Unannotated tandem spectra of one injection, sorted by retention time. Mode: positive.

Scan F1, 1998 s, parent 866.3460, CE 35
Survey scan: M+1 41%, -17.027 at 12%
high [over 40%]: 524.2626 767.6567 848.1483 | mid [10 to 40%]: 325.3499 326.2570 334.2642 377.2953 395.1800 506.4705 733.9150 847.4854

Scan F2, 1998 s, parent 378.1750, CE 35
high [over 40%]: 360.1345 | mid [10 to 40%]: 213.0059 214.0883 217.1084 230.1125 235.2412 260.2004 275.8647 285.9620 297.0617 313.2367 318.2523 332.2078 | low [up to 10%]: 140.0069 179.8669 187.1732 198.9043 221.9289 228.2607 248.2235 255.2597 271.9563 288.8340 306.2542 315.7213 324.1017 334.3165 343.1534 346.1853 360.9068

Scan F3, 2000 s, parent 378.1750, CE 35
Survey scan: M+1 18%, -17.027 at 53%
high [over 40%]: 360.1562 | mid [10 to 40%]: 212.8007 216.2190 217.0967 230.2071 248.1848 291.2484 313.9842 320.1069 332.1272 361.0941 369.2513 | low [up to 10%]: 132.9087 146.1764 180.9254 184.0164 199.0372 201.1009 235.0436 252.2759 254.1553 259.7359 273.2736 275.1436 296.2064 318.2537 325.0786 328.2134 334.0721

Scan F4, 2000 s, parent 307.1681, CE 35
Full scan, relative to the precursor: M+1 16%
high [over 40%]: 215.1376 243.1437 | mid [10 to 40%]: 262.0003

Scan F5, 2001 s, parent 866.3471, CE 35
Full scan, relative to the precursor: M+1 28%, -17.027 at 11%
high [over 40%]: 848.1110 | mid [10 to 40%]: 350.8733 421.2077 427.3270 441.9448 505.6118 552.9109 604.2054 682.1016 686.1596 689.9683 703.1833 732.0325 779.9700 830.3262 834.4594 | low [up to 10%]: 395.3124 583.9854 671.2817

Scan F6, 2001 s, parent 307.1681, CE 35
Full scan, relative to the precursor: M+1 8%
high [over 40%]: 215.1313 243.1510 | mid [10 to 40%]: 262.0676

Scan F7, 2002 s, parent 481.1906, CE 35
high [over 40%]: 319.0396 463.2481 | mid [10 to 40%]: 196.1004 304.9336 311.3201 313.1210 333.2706 334.2159 351.8240 361.2697 378.2096 394.4301 395.1831 396.1098 406.0122 407.0905 408.9928 414.4702 421.3112 428.2203 436.2691 445.8096 447.3968 464.1006 | low [up to 10%]: 177.2076 262.2460 281.9884 306.0009 343.1488 379.1482 382.9047 410.1745 431.9446 434.9557 451.3246 464.7322

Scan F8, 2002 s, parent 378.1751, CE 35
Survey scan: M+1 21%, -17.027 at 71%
high [over 40%]: 360.1692 | mid [10 to 40%]: 248.1688 332.0468 333.4128 334.3116 342.2750 | low [up to 10%]: 200.9505 218.9184 230.2049 232.1305 243.0756 276.1682 288.2274 311.0792 320.0505 341.0020 345.9538 349.8596 361.0138

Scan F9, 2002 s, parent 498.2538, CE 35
high [over 40%]: 368.0397 480.1966 | mid [10 to 40%]: 187.0029 209.1086 294.9208 317.9686 336.3285 377.2660 423.1048 444.4046 455.2660 461.9952 463.4758 467.2525 479.2343 480.9087 484.4301 488.8827 | low [up to 10%]: 159.0992 169.2156 241.0022 281.3234 322.2149 328.3540 333.0891 348.6538 359.3009 366.2988 381.1592 409.8603 411.3161 412.3190 438.1839 450.1367

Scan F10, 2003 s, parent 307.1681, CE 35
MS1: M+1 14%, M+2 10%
high [over 40%]: 215.1414 243.1903 | mid [10 to 40%]: 262.0720

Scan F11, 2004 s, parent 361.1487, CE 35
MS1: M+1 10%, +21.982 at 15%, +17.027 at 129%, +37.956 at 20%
high [over 40%]: 198.9057 343.0707 | mid [10 to 40%]: 268.0406 315.1445 317.0753 325.0750 344.0786 | low [up to 10%]: 134.8315 153.0092 167.0100 217.0776 230.0822 232.1725 258.2428 273.0333 280.2140 285.3040 301.2369 306.7362 329.2549 333.1700 354.8937

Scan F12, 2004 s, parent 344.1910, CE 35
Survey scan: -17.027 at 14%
high [over 40%]: 327.0849 | low [up to 10%]: 164.9027

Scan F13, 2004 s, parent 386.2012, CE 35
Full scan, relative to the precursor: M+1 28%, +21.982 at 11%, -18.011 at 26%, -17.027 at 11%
high [over 40%]: 159.9841 351.0572 368.2852 369.1136 | mid [10 to 40%]: 178.1660 223.0020 224.0584 247.0831 294.9080 323.8170 327.9477 340.2748 341.2664 376.8666 | low [up to 10%]: 121.0840 159.0373 179.1602 206.1507 230.0746 231.0706 237.1178 240.1270 254.1216 264.8972 283.0900 292.9116 306.3100 314.1168 322.2971 332.8423 349.9313 352.0554 354.0937 358.8504

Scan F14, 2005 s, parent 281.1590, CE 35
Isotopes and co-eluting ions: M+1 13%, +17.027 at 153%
high [over 40%]: 161.9482 | mid [10 to 40%]: 119.9513 135.9464 263.1910 | low [up to 10%]: 237.0066 240.0650

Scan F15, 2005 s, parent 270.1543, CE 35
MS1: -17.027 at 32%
high [over 40%]: 153.0282 252.1989 253.1434 | mid [10 to 40%]: 229.0151 | low [up to 10%]: 145.0662 149.0955 163.0781 182.1464 211.1269 224.1023 225.1025 242.0077

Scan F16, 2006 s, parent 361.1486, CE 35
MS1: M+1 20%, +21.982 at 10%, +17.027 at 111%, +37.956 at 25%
high [over 40%]: 199.0163 343.0927 | mid [10 to 40%]: 268.0758 295.1240 315.1873 317.1249 319.2588 | low [up to 10%]: 137.1619 152.8639 155.0628 156.9825 163.0168 180.8842 258.0941 273.0940 300.8004 325.2371 329.1047 331.0255 333.0198 344.1461

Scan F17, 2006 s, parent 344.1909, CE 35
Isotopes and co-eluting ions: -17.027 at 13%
high [over 40%]: 327.0365

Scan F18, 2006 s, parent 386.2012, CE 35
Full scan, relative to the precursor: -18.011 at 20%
high [over 40%]: 160.0090 368.2343 369.0851 | mid [10 to 40%]: 132.9794 178.0622 208.1769 209.2551 212.8542 225.1085 231.0609 254.0854 259.0246 266.9592 295.0733 328.3324 340.0670 342.2964 350.3399 351.1139 | low [up to 10%]: 139.9524 179.8914 224.0107 259.9659 263.1612 264.8535 274.1749 282.7297 283.9977 292.2241 306.3567 307.9611 326.1081 338.1866 341.3293 354.0254 356.1301

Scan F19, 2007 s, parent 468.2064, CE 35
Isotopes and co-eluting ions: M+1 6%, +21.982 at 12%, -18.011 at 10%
high [over 40%]: 306.2971 336.3081 | mid [10 to 40%]: 166.8717 305.2493 307.2225 379.3771 387.2904 397.2404 406.4492 424.1601 432.2621 450.1715 | low [up to 10%]: 174.1624 206.1058 249.1202 269.1666 325.8306 335.0321 347.3291 402.2188 404.4052 408.3209 414.1380 415.0264 425.0852 432.9044 449.3883 451.1073 458.9285

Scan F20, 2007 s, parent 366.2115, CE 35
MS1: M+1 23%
high [over 40%]: 348.1332 | mid [10 to 40%]: 115.0584 323.1070 330.1031 | low [up to 10%]: 190.0769 236.1917 275.8093 278.9087 304.0788 306.2264 317.7330 320.1772 339.0932

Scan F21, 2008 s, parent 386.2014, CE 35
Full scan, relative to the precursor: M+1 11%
high [over 40%]: 160.1219 224.0559 294.7693 350.9814 369.2556 | mid [10 to 40%]: 178.0966 179.0884 185.9715 205.7747 207.0080 208.0605 225.2437 231.0650 236.8834 246.1271 247.0143 259.0238 269.9455 315.1890 327.0876 332.8171 341.0760 356.1405 367.6864 371.8488 377.1074 | low [up to 10%]: 121.1575 133.1094 187.0345 204.1338 235.1974 269.2082 277.2185 283.2258 296.2346 338.3964

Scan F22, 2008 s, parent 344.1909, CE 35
high [over 40%]: 327.0717 | low [up to 10%]: 298.1843

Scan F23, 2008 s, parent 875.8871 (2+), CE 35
high [over 40%]: 478.3444 601.0520 607.2656 857.8974 921.5220 1126.2747 1150.5291 | mid [10 to 40%]: 502.2377 589.4174 702.1208 706.3869 807.5489 849.1429 903.6472 1045.2812 1049.4590 1132.4890 1144.2419 1249.5139 1273.1904 | low [up to 10%]: 389.1823 391.2348 430.9867 488.1878 501.6096 684.1413 810.4727 819.5153 830.0171 866.8453 904.6562 944.2979 1133.5320 1255.5182 1360.3188 1443.0208

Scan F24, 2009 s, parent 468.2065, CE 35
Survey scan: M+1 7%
high [over 40%]: 305.1631 306.2332 450.4065 | mid [10 to 40%]: 166.8428 287.2812 289.2133 307.1365 336.1720 347.1273 396.9968 414.3660 415.1384 432.2577 433.1561 433.8423 451.2752 458.2892 | low [up to 10%]: 154.0665 182.0816 183.9146 246.2539 288.1842 293.0624 335.0527 374.9289 392.2479

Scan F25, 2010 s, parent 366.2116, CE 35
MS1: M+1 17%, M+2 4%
high [over 40%]: 348.1726 | mid [10 to 40%]: 115.0014 158.7992 204.0251 320.2288 330.3686 348.8984 | low [up to 10%]: 169.0584 189.0273 213.2291 268.0239 298.1865 301.1498 305.9567 324.9311 346.1010 357.1025

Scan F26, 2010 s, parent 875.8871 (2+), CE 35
high [over 40%]: 478.3490 601.0339 607.4174 857.9888 921.4980 1126.1610 1150.5710 1273.2211 | mid [10 to 40%]: 502.1010 589.3586 702.3651 807.3905 819.4261 903.5172 1049.5398 1132.5911 1144.2271 1249.5308 1360.2850 | low [up to 10%]: 389.2134 442.4573 488.1513 652.1251 684.0585 701.7476 706.3456 810.1763 810.8440 830.2330 857.2292 944.4365 1031.5579 1045.2537 1133.5173 1255.3552 1443.3275

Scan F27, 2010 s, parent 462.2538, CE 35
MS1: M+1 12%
high [over 40%]: 283.1422 | low [up to 10%]: 209.1011 444.1496

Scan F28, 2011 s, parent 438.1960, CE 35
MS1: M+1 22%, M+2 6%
high [over 40%]: 240.8147 276.1528 420.0136 420.9740 | mid [10 to 40%]: 172.1183 185.0720 255.2246 275.1821 309.1662 327.2695 335.2758 341.3786 350.0876 356.4085 359.1233 364.2155 393.4380 394.2973 397.8504 402.3935 403.3418 407.2811 428.7545 | low [up to 10%]: 225.2745 232.2542 258.1919 264.0983 267.7961 301.3074 333.0375 336.0410 373.0644 392.3548 401.7542 410.3996 430.4232

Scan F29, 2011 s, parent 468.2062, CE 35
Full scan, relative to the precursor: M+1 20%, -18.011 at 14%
high [over 40%]: 305.1890 306.3311 | mid [10 to 40%]: 307.3285 336.0468 347.2225 396.7601 450.1800 | low [up to 10%]: 288.2172 423.4357 424.3577 431.5274 433.0415 451.0340

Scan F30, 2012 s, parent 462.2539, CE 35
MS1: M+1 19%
high [over 40%]: 283.0791

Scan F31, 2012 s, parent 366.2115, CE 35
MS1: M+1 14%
high [over 40%]: 348.1928 | mid [10 to 40%]: 114.9211 158.8687 169.0459 320.0207 330.1226 | low [up to 10%]: 203.9972 260.0724 278.7354 321.1656 322.1603 324.9692

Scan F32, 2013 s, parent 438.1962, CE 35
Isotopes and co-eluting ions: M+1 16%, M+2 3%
high [over 40%]: 276.1055 419.9704 420.9926 | mid [10 to 40%]: 180.9330 190.0405 241.0412 258.2419 258.9447 274.2617 275.1905 290.8467 309.1541 341.1828 347.3138 364.2535 394.4030 402.2222 403.1977 410.1073 | low [up to 10%]: 136.9862 193.1494 289.3188 300.3314 308.0385 317.0399 327.0884 327.9495 329.3998 331.3133 335.4018 346.1685 358.3794 384.3259 396.3144 404.0971 421.6967

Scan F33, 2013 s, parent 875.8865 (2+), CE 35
high [over 40%]: 478.2310 601.1929 607.3289 858.0316 921.3636 1126.2295 1150.5312 | mid [10 to 40%]: 502.0740 589.3923 702.1470 706.2720 810.4819 819.3694 1045.3611 1049.6683 1132.4626 1144.3350 1273.3451 | low [up to 10%]: 389.1282 391.1740 430.8936 488.2202 812.4163 830.0591 849.1466 857.0298 903.4957 944.2857 1014.5746 1031.5192 1032.3875 1133.2328 1160.6793 1249.3843 1255.9291

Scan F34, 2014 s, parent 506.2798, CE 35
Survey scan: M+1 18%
high [over 40%]: 327.2009

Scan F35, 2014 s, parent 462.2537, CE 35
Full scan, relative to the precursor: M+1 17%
high [over 40%]: 283.1364

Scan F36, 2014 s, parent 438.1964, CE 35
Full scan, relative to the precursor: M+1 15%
high [over 40%]: 420.1686 421.1487 | mid [10 to 40%]: 164.8047 241.0629 276.2494 297.8056 328.2262 356.2541 359.2076 376.1251 408.6879 429.4326 | low [up to 10%]: 126.0297 151.8998 177.7970 190.0453 225.0350 259.0151 260.0060 262.1055 287.0992 289.8560 299.1972 305.1849 333.3706 341.3079 362.9663 366.2570 390.9237 394.1974 401.4375 419.4074 425.0752

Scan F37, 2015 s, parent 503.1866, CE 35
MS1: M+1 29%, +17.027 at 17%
high [over 40%]: 341.0833 | mid [10 to 40%]: 327.2372 335.0838 | low [up to 10%]: 323.2126 405.2516 485.3403

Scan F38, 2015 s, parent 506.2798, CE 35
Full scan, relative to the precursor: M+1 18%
high [over 40%]: 327.1509 328.1905 | low [up to 10%]: 489.4659

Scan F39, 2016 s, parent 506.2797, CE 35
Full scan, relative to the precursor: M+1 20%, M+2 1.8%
high [over 40%]: 327.1596

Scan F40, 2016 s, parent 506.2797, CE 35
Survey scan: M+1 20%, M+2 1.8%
high [over 40%]: 327.3044 328.2291

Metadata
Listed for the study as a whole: Petroselinum crispum, blank sample
Acquired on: LTQ-FT (Thermo Fisher Scientific)
This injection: organism: Petroselinum crispum; cultivar: Paramount; tissue: shoot; treatment: greenhouse grown
Title: LC-MS analysis of parsley
Accession: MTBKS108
